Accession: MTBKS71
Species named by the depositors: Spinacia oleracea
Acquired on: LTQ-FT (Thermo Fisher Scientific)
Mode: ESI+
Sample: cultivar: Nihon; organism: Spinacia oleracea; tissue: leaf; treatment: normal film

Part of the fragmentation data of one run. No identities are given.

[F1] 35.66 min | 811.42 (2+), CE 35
ions = [
    (1222.56, 9),
    (1221.58, 13),
    (1165.44, 18),
    (1164.46, 17),
    (1066.44, 8),
    (1065.42, 8),
    (994.37, 4),
    (794.01, 6),
    (793.11, 7),
    (788.13, 18),
    (737.35, 21),
    (736.55, 100),
    (727.78, 9),
    (722.54, 20),
    (680.88, 16),
    (680.05, 67),
    (666.99, 6),
    (666.09, 23)
]

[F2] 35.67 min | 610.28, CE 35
ions = [
    (592.22, 3),
    (591.21, 3),
    (578.33, 10),
    (577.25, 26),
    (449.16, 22),
    (448.16, 100),
    (437.16, 3),
    (436.17, 13),
    (434.20, 3),
    (398.21, 22),
    (397.17, 94),
    (368.10, 13),
    (366.24, 6),
    (365.22, 15),
    (236.19, 9),
    (224.18, 3),
    (195.06, 18),
    (174.19, 3)
]

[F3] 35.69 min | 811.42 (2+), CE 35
ions = [
    (1222.45, 9),
    (1221.52, 11),
    (1166.46, 5),
    (1165.44, 14),
    (1164.43, 19),
    (1066.36, 7),
    (1065.36, 9),
    (994.35, 6),
    (793.95, 7),
    (793.15, 10),
    (788.73, 5),
    (788.03, 15),
    (737.41, 25),
    (736.53, 100),
    (722.57, 17),
    (680.95, 17),
    (680.06, 62),
    (666.09, 26)
]

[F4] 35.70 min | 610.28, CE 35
ions = [
    (591.26, 3),
    (578.31, 8),
    (577.19, 25),
    (449.22, 23),
    (448.14, 100),
    (436.18, 12),
    (434.30, 3),
    (398.20, 25),
    (397.19, 98),
    (369.29, 3),
    (368.23, 11),
    (366.26, 5),
    (365.22, 14),
    (348.14, 2),
    (236.26, 10),
    (195.11, 19),
    (192.19, 2),
    (174.13, 3)
]

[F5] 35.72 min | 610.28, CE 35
ions = [
    (592.17, 3),
    (578.34, 8),
    (577.23, 24),
    (449.16, 23),
    (448.13, 100),
    (437.14, 2),
    (436.14, 11),
    (434.31, 2),
    (398.19, 20),
    (397.21, 97),
    (368.14, 12),
    (366.29, 5),
    (365.25, 14),
    (348.12, 3),
    (236.12, 9),
    (224.17, 3),
    (195.11, 18),
    (174.21, 3)
]

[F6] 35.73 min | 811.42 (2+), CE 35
ions = [
    (1222.49, 12),
    (1221.51, 8),
    (1165.50, 19),
    (1164.48, 17),
    (1066.35, 7),
    (1065.42, 9),
    (793.07, 8),
    (788.57, 11),
    (787.86, 10),
    (737.43, 21),
    (736.66, 100),
    (727.63, 6),
    (723.58, 6),
    (722.72, 20),
    (680.92, 17),
    (680.05, 69),
    (667.02, 5),
    (666.08, 26)
]

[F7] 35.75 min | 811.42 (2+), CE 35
ions = [
    (1222.44, 9),
    (1221.37, 8),
    (1166.41, 6),
    (1165.44, 19),
    (1164.37, 14),
    (1066.44, 7),
    (1065.36, 7),
    (793.13, 5),
    (788.28, 16),
    (737.47, 19),
    (736.60, 100),
    (727.71, 7),
    (723.00, 15),
    (722.40, 6),
    (680.94, 16),
    (680.04, 64),
    (666.51, 16),
    (665.73, 11)
]

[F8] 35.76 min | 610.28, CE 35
ions = [
    (592.33, 3),
    (591.33, 3),
    (578.22, 9),
    (577.21, 23),
    (449.27, 22),
    (448.22, 100),
    (437.09, 3),
    (436.10, 12),
    (434.10, 3),
    (398.33, 26),
    (397.23, 99),
    (368.20, 11),
    (366.31, 5),
    (365.20, 15),
    (236.16, 9),
    (224.13, 3),
    (195.11, 19),
    (174.20, 3)
]

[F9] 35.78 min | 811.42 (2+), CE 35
ions = [
    (1222.53, 9),
    (1221.52, 12),
    (1165.41, 15),
    (1164.45, 20),
    (1066.45, 7),
    (1065.37, 11),
    (994.35, 7),
    (793.10, 8),
    (788.55, 11),
    (787.77, 8),
    (737.46, 16),
    (736.56, 100),
    (727.69, 6),
    (722.69, 20),
    (680.89, 15),
    (680.03, 69),
    (666.47, 16),
    (665.81, 14)
]

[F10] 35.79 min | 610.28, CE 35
ions = [
    (592.19, 3),
    (578.30, 9),
    (577.23, 22),
    (449.14, 23),
    (448.17, 96),
    (437.11, 2),
    (436.13, 12),
    (434.29, 3),
    (398.22, 22),
    (397.19, 100),
    (368.17, 9),
    (366.19, 5),
    (365.24, 15),
    (236.14, 9),
    (224.16, 3),
    (195.11, 16),
    (192.21, 3),
    (174.14, 4)
]

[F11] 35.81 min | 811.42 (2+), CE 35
ions = [
    (1222.45, 15),
    (1221.49, 15),
    (1166.48, 8),
    (1165.47, 23),
    (1164.49, 27),
    (1066.35, 10),
    (1065.35, 13),
    (793.70, 9),
    (788.12, 21),
    (736.95, 95),
    (736.22, 65),
    (727.69, 7),
    (723.46, 7),
    (722.64, 23),
    (680.94, 17),
    (680.06, 100),
    (666.98, 7),
    (666.07, 33)
]

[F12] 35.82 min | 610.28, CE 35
ions = [
    (592.19, 3),
    (578.27, 9),
    (577.22, 22),
    (449.21, 22),
    (448.20, 100),
    (436.01, 14),
    (434.14, 3),
    (398.23, 26),
    (397.18, 96),
    (368.19, 11),
    (366.18, 4),
    (365.16, 12),
    (348.20, 3),
    (336.17, 3),
    (236.25, 10),
    (224.23, 3),
    (195.09, 16),
    (174.21, 3)
]

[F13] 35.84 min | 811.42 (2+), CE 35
ions = [
    (1222.46, 10),
    (1221.47, 12),
    (1166.48, 4),
    (1165.34, 16),
    (1164.39, 18),
    (1066.38, 6),
    (1065.36, 9),
    (994.30, 5),
    (793.49, 6),
    (788.06, 13),
    (737.36, 12),
    (736.57, 100),
    (727.57, 7),
    (722.58, 18),
    (680.41, 41),
    (679.72, 34),
    (666.89, 5),
    (666.01, 19)
]

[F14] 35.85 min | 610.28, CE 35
ions = [
    (592.16, 3),
    (578.33, 8),
    (577.22, 22),
    (449.21, 24),
    (448.20, 99),
    (437.26, 3),
    (436.11, 13),
    (434.24, 3),
    (398.28, 24),
    (397.21, 100),
    (368.30, 12),
    (366.30, 5),
    (365.21, 13),
    (348.20, 3),
    (236.20, 8),
    (224.23, 3),
    (195.16, 17),
    (174.17, 3)
]

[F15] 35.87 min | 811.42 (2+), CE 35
ions = [
    (1222.44, 14),
    (1221.46, 15),
    (1165.51, 23),
    (1164.45, 29),
    (1066.40, 8),
    (1065.38, 12),
    (994.41, 9),
    (793.18, 11),
    (788.12, 20),
    (736.94, 100),
    (736.21, 79),
    (727.70, 10),
    (723.00, 19),
    (722.36, 15),
    (681.00, 19),
    (680.04, 99),
    (666.92, 8),
    (666.13, 25)
]

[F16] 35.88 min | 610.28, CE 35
ions = [
    (592.22, 3),
    (578.19, 7),
    (577.19, 23),
    (449.18, 23),
    (448.16, 100),
    (437.19, 2),
    (436.11, 13),
    (434.21, 3),
    (398.24, 23),
    (397.20, 98),
    (368.13, 11),
    (366.22, 4),
    (365.16, 15),
    (236.18, 10),
    (224.15, 2),
    (195.11, 18),
    (192.21, 2),
    (174.19, 2)
]

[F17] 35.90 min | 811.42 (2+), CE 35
ions = [
    (1222.52, 7),
    (1221.48, 10),
    (1166.45, 4),
    (1165.47, 13),
    (1164.49, 23),
    (1066.37, 6),
    (1065.38, 10),
    (994.34, 4),
    (793.90, 7),
    (793.08, 5),
    (788.05, 16),
    (737.38, 13),
    (736.57, 100),
    (727.66, 6),
    (722.64, 20),
    (680.91, 13),
    (680.00, 65),
    (666.10, 22)
]

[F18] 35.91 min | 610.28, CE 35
ions = [
    (592.27, 4),
    (578.20, 9),
    (577.19, 21),
    (449.21, 23),
    (448.18, 100),
    (437.08, 3),
    (436.13, 10),
    (434.16, 3),
    (398.23, 21),
    (397.19, 99),
    (368.14, 10),
    (366.23, 5),
    (365.20, 13),
    (236.17, 10),
    (224.15, 3),
    (195.13, 19),
    (192.09, 3),
    (174.14, 3)
]

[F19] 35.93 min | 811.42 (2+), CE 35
ions = [
    (1222.46, 8),
    (1221.49, 9),
    (1166.51, 7),
    (1165.48, 19),
    (1164.46, 20),
    (1066.51, 5),
    (1065.42, 8),
    (793.12, 9),
    (788.90, 7),
    (788.10, 13),
    (737.48, 19),
    (736.60, 100),
    (727.66, 7),
    (722.64, 19),
    (680.42, 51),
    (679.72, 34),
    (666.92, 6),
    (666.11, 28)
]

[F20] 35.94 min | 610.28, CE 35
ions = [
    (592.36, 3),
    (591.22, 3),
    (578.20, 11),
    (577.19, 26),
    (449.30, 23),
    (448.16, 100),
    (436.09, 14),
    (434.18, 3),
    (398.30, 27),
    (397.23, 95),
    (368.15, 11),
    (366.22, 4),
    (365.20, 15),
    (336.27, 3),
    (236.21, 10),
    (224.12, 3),
    (195.06, 17),
    (174.13, 3)
]

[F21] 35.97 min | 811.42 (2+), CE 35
ions = [
    (1222.40, 9),
    (1221.52, 13),
    (1166.43, 7),
    (1165.40, 22),
    (1164.48, 20),
    (1066.39, 8),
    (1065.35, 10),
    (994.34, 7),
    (794.11, 6),
    (793.09, 7),
    (788.13, 20),
    (737.05, 100),
    (736.28, 57),
    (723.42, 8),
    (722.64, 26),
    (680.97, 14),
    (680.07, 89),
    (666.16, 29)
]

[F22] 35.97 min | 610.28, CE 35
ions = [
    (592.21, 3),
    (591.16, 3),
    (578.31, 9),
    (577.19, 22),
    (449.30, 28),
    (448.18, 100),
    (437.11, 3),
    (436.15, 11),
    (434.20, 4),
    (398.20, 26),
    (397.22, 98),
    (369.25, 3),
    (368.19, 12),
    (366.31, 3),
    (365.20, 13),
    (236.16, 8),
    (224.21, 3),
    (195.12, 18)
]

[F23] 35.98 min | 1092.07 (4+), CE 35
ions = [
    (1063.88, 26),
    (1057.62, 35),
    (1047.31, 22),
    (999.43, 39),
    (918.17, 28),
    (821.64, 100),
    (718.30, 39),
    (413.37, 22)
]

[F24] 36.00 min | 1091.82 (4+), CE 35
ions = [
    (1778.82, 24),
    (1740.20, 33),
    (1392.34, 68),
    (1389.01, 69),
    (1313.81, 92),
    (1229.93, 33),
    (1143.15, 100),
    (1074.68, 28),
    (1064.39, 54),
    (1059.00, 51),
    (1057.42, 26),
    (1048.97, 40),
    (981.60, 33),
    (979.68, 45),
    (850.56, 43),
    (804.54, 35),
    (556.31, 69),
    (513.15, 40)
]

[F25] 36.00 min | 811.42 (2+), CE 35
ions = [
    (1222.49, 8),
    (1221.46, 8),
    (1165.46, 14),
    (1164.48, 19),
    (1065.38, 10),
    (994.35, 6),
    (794.08, 5),
    (793.09, 8),
    (788.01, 14),
    (737.45, 13),
    (736.56, 100),
    (728.41, 5),
    (727.60, 6),
    (722.59, 21),
    (680.96, 9),
    (680.03, 67),
    (666.55, 10),
    (665.78, 13)
]

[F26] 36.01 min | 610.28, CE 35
ions = [
    (592.30, 3),
    (578.18, 9),
    (577.22, 23),
    (449.26, 21),
    (448.15, 100),
    (437.22, 3),
    (436.14, 11),
    (434.26, 3),
    (398.24, 23),
    (397.19, 99),
    (368.13, 12),
    (366.18, 5),
    (365.17, 14),
    (336.12, 3),
    (236.19, 9),
    (224.15, 3),
    (195.10, 18),
    (174.17, 3)
]

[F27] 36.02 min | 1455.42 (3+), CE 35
ions = [
    (1973.49, 48),
    (1640.72, 31),
    (1563.31, 19),
    (1548.34, 76),
    (1439.11, 18),
    (1437.82, 19),
    (1399.91, 100),
    (1394.22, 33),
    (1392.78, 19),
    (1384.77, 21),
    (1065.99, 46),
    (582.55, 27)
]

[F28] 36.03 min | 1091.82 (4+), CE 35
ions = [
    (1831.37, 50),
    (1375.52, 21),
    (1365.57, 40),
    (1362.72, 54),
    (1221.02, 51),
    (1104.90, 65),
    (1064.31, 21),
    (1063.61, 81),
    (1016.59, 15),
    (1010.83, 100),
    (1001.84, 14),
    (912.68, 19),
    (790.34, 40),
    (786.75, 17),
    (685.41, 54),
    (649.08, 33),
    (527.13, 29),
    (380.27, 20)
]

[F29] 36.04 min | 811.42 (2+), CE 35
ions = [
    (1222.44, 8),
    (1221.48, 11),
    (1166.40, 4),
    (1165.42, 14),
    (1164.47, 19),
    (1066.45, 6),
    (1065.37, 7),
    (994.38, 5),
    (793.45, 8),
    (788.09, 18),
    (737.44, 15),
    (736.54, 100),
    (727.65, 6),
    (722.64, 16),
    (680.85, 11),
    (680.04, 63),
    (666.90, 4),
    (666.09, 24)
]

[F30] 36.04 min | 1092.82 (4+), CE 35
ions = [
    (1715.10, 16),
    (1412.03, 28),
    (1393.35, 25),
    (1363.60, 19),
    (1362.72, 17),
    (1357.34, 13),
    (1314.57, 12),
    (1313.81, 14),
    (1222.29, 12),
    (1221.48, 50),
    (1192.51, 24),
    (1143.70, 15),
    (1143.08, 26),
    (1105.61, 25),
    (1059.32, 100),
    (1049.05, 20),
    (1022.58, 23),
    (1011.52, 14)
]

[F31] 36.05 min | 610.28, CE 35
ions = [
    (592.27, 4),
    (578.14, 10),
    (577.16, 22),
    (449.18, 27),
    (448.20, 100),
    (437.15, 3),
    (436.12, 13),
    (434.22, 4),
    (404.21, 3),
    (398.20, 27),
    (397.20, 97),
    (368.16, 10),
    (366.30, 4),
    (365.22, 12),
    (236.19, 9),
    (224.14, 3),
    (195.05, 17),
    (174.12, 3)
]

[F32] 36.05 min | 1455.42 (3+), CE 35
ions = [
    (1485.36, 100),
    (1337.19, 43),
    (1336.38, 75),
    (1271.11, 94)
]

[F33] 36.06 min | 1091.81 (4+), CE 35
ions = [
    (1563.94, 81),
    (1411.64, 34),
    (1336.27, 45),
    (1063.49, 36),
    (1060.81, 100),
    (1029.53, 18),
    (958.85, 22),
    (708.54, 49),
    (458.44, 20),
    (358.15, 20)
]

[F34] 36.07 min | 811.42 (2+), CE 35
ions = [
    (1222.52, 8),
    (1221.49, 12),
    (1165.45, 14),
    (1164.41, 19),
    (1066.44, 6),
    (1065.38, 8),
    (994.38, 5),
    (793.52, 7),
    (788.06, 16),
    (737.41, 15),
    (736.57, 100),
    (727.67, 6),
    (723.54, 4),
    (722.62, 17),
    (680.96, 12),
    (680.35, 31),
    (679.70, 34),
    (666.04, 21)
]

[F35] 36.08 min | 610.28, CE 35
ions = [
    (592.29, 3),
    (578.33, 9),
    (577.23, 22),
    (449.29, 22),
    (448.19, 100),
    (436.12, 14),
    (434.26, 3),
    (398.32, 25),
    (397.21, 91),
    (369.30, 3),
    (368.23, 11),
    (366.34, 5),
    (365.15, 14),
    (336.22, 3),
    (236.26, 7),
    (224.17, 3),
    (195.15, 17),
    (174.14, 4)
]

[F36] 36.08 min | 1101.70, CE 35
ions = [
    (1083.60, 27),
    (1043.32, 16),
    (988.28, 4),
    (970.29, 4),
    (892.40, 4),
    (891.30, 9),
    (873.41, 3),
    (665.17, 100),
    (647.20, 30),
    (632.17, 6),
    (607.17, 13),
    (598.40, 4),
    (514.33, 4),
    (504.27, 4),
    (486.14, 13),
    (485.19, 18),
    (391.26, 4),
    (339.23, 7)
]

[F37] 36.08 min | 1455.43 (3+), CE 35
ions = [
    (1831.50, 100),
    (1648.73, 40),
    (1644.39, 32),
    (1642.89, 19),
    (1523.40, 11),
    (1392.92, 77),
    (1134.28, 36),
    (1105.55, 31),
    (1012.13, 21),
    (1009.11, 17),
    (877.47, 65),
    (864.10, 38)
]

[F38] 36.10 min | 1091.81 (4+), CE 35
ions = [
    (1657.59, 11),
    (1599.72, 36),
    (1457.55, 38),
    (1362.62, 93),
    (1356.35, 54),
    (1073.27, 49),
    (1064.90, 20),
    (1063.18, 16),
    (1058.90, 53),
    (1048.39, 100),
    (1019.44, 49),
    (978.51, 98),
    (974.85, 12),
    (864.41, 30),
    (827.49, 6),
    (805.81, 9),
    (572.25, 20)
]

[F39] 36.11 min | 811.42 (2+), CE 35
ions = [
    (1222.51, 9),
    (1221.51, 9),
    (1166.55, 4),
    (1165.50, 12),
    (1164.43, 20),
    (1066.46, 7),
    (1065.42, 7),
    (994.38, 5),
    (793.18, 7),
    (788.00, 15),
    (737.39, 17),
    (736.56, 100),
    (727.63, 5),
    (722.70, 16),
    (680.95, 10),
    (680.05, 69),
    (666.55, 14),
    (665.77, 12)
]

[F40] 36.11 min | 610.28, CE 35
ions = [
    (592.17, 3),
    (578.35, 10),
    (577.22, 21),
    (560.04, 3),
    (449.30, 22),
    (448.18, 100),
    (437.16, 3),
    (436.09, 13),
    (404.23, 3),
    (398.18, 25),
    (397.19, 91),
    (368.17, 11),
    (366.31, 5),
    (365.21, 13),
    (348.09, 3),
    (236.16, 11),
    (224.21, 3),
    (195.14, 16)
]

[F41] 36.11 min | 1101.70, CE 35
ions = [
    (1083.56, 25),
    (1043.34, 17),
    (988.52, 4),
    (970.30, 4),
    (892.47, 4),
    (891.42, 7),
    (834.20, 3),
    (665.26, 100),
    (647.31, 27),
    (607.26, 9),
    (598.19, 3),
    (536.24, 4),
    (514.26, 4),
    (504.21, 5),
    (486.20, 10),
    (485.25, 16),
    (391.29, 4),
    (339.16, 5)
]

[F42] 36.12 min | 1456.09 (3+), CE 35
ions = [
    (1581.31, 36),
    (1401.76, 37),
    (1392.71, 37),
    (1383.61, 100),
    (1353.76, 19),
    (1333.76, 45)
]

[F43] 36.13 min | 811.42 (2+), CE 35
ions = [
    (1222.49, 8),
    (1221.45, 11),
    (1166.45, 5),
    (1165.46, 17),
    (1164.41, 20),
    (1066.53, 6),
    (1065.57, 11),
    (793.83, 4),
    (793.08, 6),
    (788.03, 17),
    (737.44, 14),
    (736.54, 100),
    (727.74, 6),
    (722.95, 10),
    (722.33, 9),
    (680.48, 33),
    (679.73, 35),
    (666.03, 21)
]

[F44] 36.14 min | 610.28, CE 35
ions = [
    (592.15, 3),
    (591.18, 3),
    (578.36, 9),
    (577.24, 25),
    (449.17, 25),
    (448.21, 100),
    (436.23, 10),
    (435.63, 3),
    (398.38, 23),
    (397.25, 94),
    (368.20, 12),
    (366.29, 7),
    (365.21, 14),
    (236.14, 10),
    (224.09, 3),
    (195.05, 18),
    (192.17, 3),
    (174.11, 3)
]

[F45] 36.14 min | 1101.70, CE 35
ions = [
    (1083.55, 26),
    (1043.38, 12),
    (970.40, 5),
    (892.40, 4),
    (891.59, 4),
    (834.21, 3),
    (665.30, 100),
    (647.23, 26),
    (632.31, 3),
    (607.21, 10),
    (598.27, 3),
    (536.39, 3),
    (514.21, 3),
    (504.33, 4),
    (486.22, 8),
    (485.30, 16),
    (391.40, 3),
    (339.25, 7)
]

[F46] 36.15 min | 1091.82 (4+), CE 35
ions = [
    (1717.83, 37),
    (1546.81, 12),
    (1411.39, 100),
    (1362.96, 51),
    (1357.39, 31),
    (1142.92, 59),
    (1135.73, 16),
    (1075.50, 37),
    (1064.40, 50),
    (1063.72, 16),
    (1061.33, 12),
    (1059.58, 25),
    (1056.72, 12),
    (1048.47, 29),
    (1033.76, 23),
    (599.91, 10)
]

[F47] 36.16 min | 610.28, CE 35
ions = [
    (592.23, 3),
    (591.29, 3),
    (578.32, 9),
    (577.18, 23),
    (449.20, 22),
    (448.19, 100),
    (437.28, 3),
    (436.15, 12),
    (434.22, 3),
    (398.28, 24),
    (397.24, 100),
    (368.21, 10),
    (366.35, 4),
    (365.24, 15),
    (348.11, 3),
    (236.12, 8),
    (195.13, 17),
    (174.17, 3)
]

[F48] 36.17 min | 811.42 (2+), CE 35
ions = [
    (1222.50, 14),
    (1221.50, 11),
    (1165.45, 22),
    (1164.42, 26),
    (1066.44, 9),
    (1065.41, 14),
    (994.37, 6),
    (794.03, 6),
    (793.42, 7),
    (788.05, 22),
    (736.97, 100),
    (736.22, 66),
    (727.67, 7),
    (722.60, 24),
    (680.54, 65),
    (679.76, 47),
    (666.93, 8),
    (666.12, 32)
]

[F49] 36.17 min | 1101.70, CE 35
ions = [
    (1083.55, 27),
    (1043.36, 17),
    (988.42, 3),
    (970.36, 3),
    (892.34, 5),
    (891.56, 4),
    (834.39, 3),
    (665.19, 100),
    (647.15, 26),
    (632.17, 3),
    (607.23, 9),
    (536.23, 3),
    (514.13, 4),
    (504.23, 5),
    (486.21, 13),
    (485.27, 16),
    (391.23, 3),
    (339.12, 9)
]

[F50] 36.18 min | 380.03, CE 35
ions = [
    (311.93, 100),
    (311.09, 35),
    (310.06, 11)
]

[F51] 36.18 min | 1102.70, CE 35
ions = [
    (1084.57, 35),
    (1083.77, 12),
    (1044.44, 20),
    (893.41, 11),
    (892.44, 10),
    (666.21, 100),
    (665.22, 85),
    (648.31, 21),
    (647.27, 25),
    (608.37, 7),
    (607.25, 10),
    (515.21, 6),
    (514.19, 6),
    (504.12, 9),
    (487.28, 7),
    (486.22, 20),
    (485.32, 23),
    (339.06, 12)
]

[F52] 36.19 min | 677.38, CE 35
ions = [
    (667.37, 37),
    (659.27, 11),
    (658.61, 18),
    (653.61, 30),
    (598.06, 15),
    (573.58, 100),
    (515.40, 9),
    (505.33, 36),
    (497.97, 40),
    (465.22, 18),
    (462.40, 27),
    (407.82, 13),
    (396.17, 13),
    (393.25, 43),
    (314.07, 13),
    (219.19, 13)
]

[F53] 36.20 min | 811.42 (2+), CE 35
ions = [
    (1222.56, 12),
    (1221.45, 15),
    (1166.51, 7),
    (1165.48, 20),
    (1164.45, 27),
    (1066.44, 9),
    (1065.40, 15),
    (994.38, 7),
    (793.38, 12),
    (788.09, 24),
    (736.96, 100),
    (736.20, 76),
    (727.64, 11),
    (722.65, 29),
    (680.47, 60),
    (679.81, 51),
    (666.94, 7),
    (666.09, 32)
]

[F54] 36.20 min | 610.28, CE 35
ions = [
    (592.36, 2),
    (578.20, 9),
    (577.18, 22),
    (449.28, 21),
    (448.17, 100),
    (436.13, 10),
    (434.11, 2),
    (398.25, 27),
    (397.20, 90),
    (368.11, 11),
    (366.29, 5),
    (365.23, 14),
    (337.28, 2),
    (336.22, 3),
    (236.18, 9),
    (224.09, 2),
    (195.12, 17),
    (174.23, 4)
]

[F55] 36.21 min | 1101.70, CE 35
ions = [
    (1083.52, 27),
    (1043.32, 17),
    (988.47, 5),
    (970.35, 5),
    (892.25, 7),
    (891.33, 5),
    (745.24, 3),
    (665.28, 100),
    (647.26, 25),
    (632.27, 3),
    (607.33, 12),
    (598.21, 4),
    (504.20, 8),
    (486.19, 8),
    (485.23, 21),
    (391.26, 4),
    (372.28, 3),
    (339.21, 6)
]

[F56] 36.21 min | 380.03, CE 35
ions = [
    (311.94, 100),
    (311.09, 43),
    (309.99, 9)
]

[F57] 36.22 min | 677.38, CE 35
ions = [
    (649.31, 51),
    (623.40, 38),
    (620.82, 54),
    (520.20, 100),
    (513.47, 70),
    (396.17, 96),
    (383.45, 71),
    (357.19, 45),
    (331.06, 71),
    (198.05, 38)
]

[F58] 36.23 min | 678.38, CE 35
ions = [
    (660.32, 25),
    (635.94, 12),
    (632.21, 38),
    (624.98, 9),
    (537.37, 100),
    (519.35, 20),
    (422.11, 53),
    (227.57, 20)
]

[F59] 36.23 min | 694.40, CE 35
ions = [
    (662.37, 27),
    (650.79, 25),
    (595.20, 27),
    (585.48, 100),
    (525.19, 35),
    (500.44, 22),
    (491.39, 58),
    (475.33, 56),
    (353.72, 82),
    (335.47, 30),
    (262.87, 24),
    (253.25, 19)
]

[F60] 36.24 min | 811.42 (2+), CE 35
ions = [
    (1222.50, 9),
    (1221.50, 10),
    (1166.47, 6),
    (1165.48, 17),
    (1164.42, 20),
    (1066.41, 7),
    (1065.42, 8),
    (793.51, 8),
    (788.95, 5),
    (788.16, 16),
    (737.41, 23),
    (736.54, 100),
    (727.57, 5),
    (722.69, 19),
    (680.44, 49),
    (679.71, 28),
    (666.84, 5),
    (666.05, 24)
]

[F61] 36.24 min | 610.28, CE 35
ions = [
    (592.15, 3),
    (578.24, 10),
    (577.24, 21),
    (449.28, 26),
    (448.14, 100),
    (437.17, 3),
    (436.07, 13),
    (434.19, 3),
    (398.23, 24),
    (397.23, 94),
    (369.19, 3),
    (368.12, 11),
    (366.27, 5),
    (365.18, 11),
    (236.17, 9),
    (224.13, 4),
    (195.07, 18),
    (174.18, 3)
]

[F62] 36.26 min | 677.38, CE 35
ions = [
    (634.42, 81),
    (517.31, 73),
    (494.97, 47),
    (466.44, 100),
    (440.45, 42)
]

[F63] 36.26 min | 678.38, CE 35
ions = [
    (660.24, 100),
    (647.94, 18),
    (646.89, 11),
    (634.25, 7),
    (618.34, 14),
    (537.23, 86),
    (498.77, 15),
    (467.17, 23),
    (441.20, 16),
    (438.50, 9),
    (434.72, 13),
    (406.33, 16),
    (353.31, 15),
    (347.33, 18),
    (335.18, 13),
    (263.13, 18),
    (226.99, 15),
    (221.93, 7)
]

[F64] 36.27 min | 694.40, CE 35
ions = [
    (676.97, 100),
    (597.27, 52),
    (234.40, 22)
]

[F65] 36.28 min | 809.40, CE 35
ions = [
    (791.27, 35),
    (790.54, 17),
    (781.32, 40),
    (780.31, 100),
    (764.53, 13),
    (735.36, 14),
    (721.42, 10),
    (697.51, 12),
    (681.42, 6),
    (680.38, 24),
    (678.72, 9),
    (667.40, 5),
    (664.77, 10),
    (553.32, 7),
    (532.48, 5),
    (492.32, 5),
    (402.46, 5),
    (280.22, 6)
]

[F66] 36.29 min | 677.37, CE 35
ions = [
    (659.45, 100),
    (584.26, 39),
    (514.05, 25)
]

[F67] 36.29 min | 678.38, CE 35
ions = [
    (660.42, 100),
    (648.87, 20),
    (599.18, 12),
    (581.42, 53),
    (556.23, 38),
    (537.48, 82),
    (515.10, 15),
    (467.18, 41),
    (261.32, 42)
]

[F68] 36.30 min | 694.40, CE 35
ions = [
    (532.62, 92),
    (386.21, 41),
    (271.22, 48),
    (260.69, 100)
]

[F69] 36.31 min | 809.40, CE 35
ions = [
    (792.45, 6),
    (791.47, 12),
    (790.66, 11),
    (786.72, 4),
    (781.35, 18),
    (780.45, 100),
    (763.35, 7),
    (735.95, 9),
    (734.64, 5),
    (721.52, 7),
    (698.39, 8),
    (697.38, 7),
    (680.23, 20),
    (667.69, 8),
    (665.17, 9),
    (619.56, 5),
    (421.53, 5),
    (395.60, 5)
]

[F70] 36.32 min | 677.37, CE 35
ions = [
    (647.23, 38),
    (621.53, 27),
    (617.18, 53),
    (536.18, 100),
    (462.27, 40)
]

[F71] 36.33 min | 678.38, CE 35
ions = [
    (660.71, 8),
    (660.07, 68),
    (628.25, 13),
    (579.36, 35),
    (537.33, 100),
    (515.53, 36),
    (508.70, 9),
    (498.62, 10),
    (467.00, 22),
    (370.37, 45),
    (353.17, 10),
    (257.40, 22)
]

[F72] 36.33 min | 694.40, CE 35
ions = [
    (676.60, 100),
    (404.39, 86),
    (381.54, 46),
    (304.29, 86)
]

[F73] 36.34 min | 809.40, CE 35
ions = [
    (791.12, 27),
    (790.46, 5),
    (781.42, 16),
    (780.36, 100),
    (774.51, 5),
    (757.99, 5),
    (735.33, 22),
    (698.86, 5),
    (697.48, 13),
    (681.40, 14),
    (680.23, 25),
    (679.02, 9),
    (664.77, 10),
    (625.75, 5),
    (603.48, 5),
    (566.30, 5),
    (492.30, 8),
    (379.04, 5)
]

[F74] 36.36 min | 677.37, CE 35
ions = [
    (516.27, 100),
    (225.22, 28)
]
